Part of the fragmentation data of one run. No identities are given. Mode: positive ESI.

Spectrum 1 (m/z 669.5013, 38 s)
622.029:999 540.010:209 602.020:204 623.027:187 624.042:75 477.982:63 371.941:58 582.022:56 603.006:50 519.984:49

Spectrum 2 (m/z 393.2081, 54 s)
393.208:999 149.021:76 311.957:55 337.185:54 265.928:54 99.062:53 249.974:53 337.218:52 307.133:50 309.146:45 303.185:44 206.001:43

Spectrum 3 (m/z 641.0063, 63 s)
602.022:999 582.025:173 455.990:163 518.000:139 603.018:101 539.999:75 562.018:71 373.968:61 604.021:57 417.076:55 337.184:53 476.980:52

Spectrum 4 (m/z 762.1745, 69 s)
463.143:999 677.955:114 325.033:74 602.030:66 317.088:65 324.017:62 647.964:60 721.948:60 464.145:57 303.053:54 299.056:50 419.032:50 739.983:49 455.996:48 649.094:48 158.992:42 696.971:41 339.225:40 503.034:39 721.988:39 150.074:36 719.961:34

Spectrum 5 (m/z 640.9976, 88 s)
602.021:999 603.020:217 582.021:191 518.007:189 539.999:108 333.059:104 562.006:83 538.006:82 371.974:69 455.994:57 619.973:54 620.942:51 471.159:45 520.034:43 457.998:42 99.998:42 433.986:40

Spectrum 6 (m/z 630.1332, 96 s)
303.050:999 331.099:745 377.017:394 219.019:196 325.032:149 395.032:144 201.007:122 158.995:111 347.066:103 419.028:103 304.055:101 203.021:99 503.051:89 237.031:88 485.042:77 324.025:74 177.006:70 245.033:67 340.995:60 401.014:58 359.013:55 378.024:51

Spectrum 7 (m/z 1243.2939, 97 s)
633.143:999 634.145:321 303.051:120 635.148:70 629.050:58 304.053:39 630.142:26 331.099:24 465.108:21

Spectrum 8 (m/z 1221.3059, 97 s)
303.049:999 304.054:186 465.103:144 466.108:28

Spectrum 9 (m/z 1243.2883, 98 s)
633.141:999 634.146:268 303.051:112 635.145:75 629.051:44 331.101:34 649.110:27

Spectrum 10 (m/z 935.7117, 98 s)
303.050:999 649.109:354 304.050:224 650.104:182 347.062:138 631.108:130 630.145:98 485.036:93 632.106:89 219.015:76 651.121:75 129.053:71 476.575:69 630.644:62 476.080:58 377.021:57 503.045:54 303.005:53 261.038:48 465.114:47 479.114:42 401.027:39

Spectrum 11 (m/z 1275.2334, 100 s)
658.004:999 519.021:571 659.008:361 665.088:157 633.135:113 518.009:112 660.007:95 666.068:84 667.093:73 657.007:71 634.148:69 520.015:67 303.045:52 363.037:51 656.007:50 416.991:48 517.025:46 966.136:41 516.994:40 649.115:40 664.075:37 661.013:37

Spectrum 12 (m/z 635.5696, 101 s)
633.144:999 331.098:624 622.027:493 377.019:338 303.052:298 325.030:275 324.021:141 395.030:137 623.043:117 332.103:108 631.091:108 201.013:81 219.015:80 487.075:80 340.997:70 358.999:67 185.040:64 287.045:64 326.027:64 624.032:60 177.008:59 304.054:57

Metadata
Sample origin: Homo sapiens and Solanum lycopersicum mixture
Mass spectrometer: maXis
This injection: material: mixture of human serum (NIST SRM 1950), human fecal extracts and tomato seedling extract; serum percent: 50; extract: 70/30 methanol/water, SPE Oasis HLB
Dataset: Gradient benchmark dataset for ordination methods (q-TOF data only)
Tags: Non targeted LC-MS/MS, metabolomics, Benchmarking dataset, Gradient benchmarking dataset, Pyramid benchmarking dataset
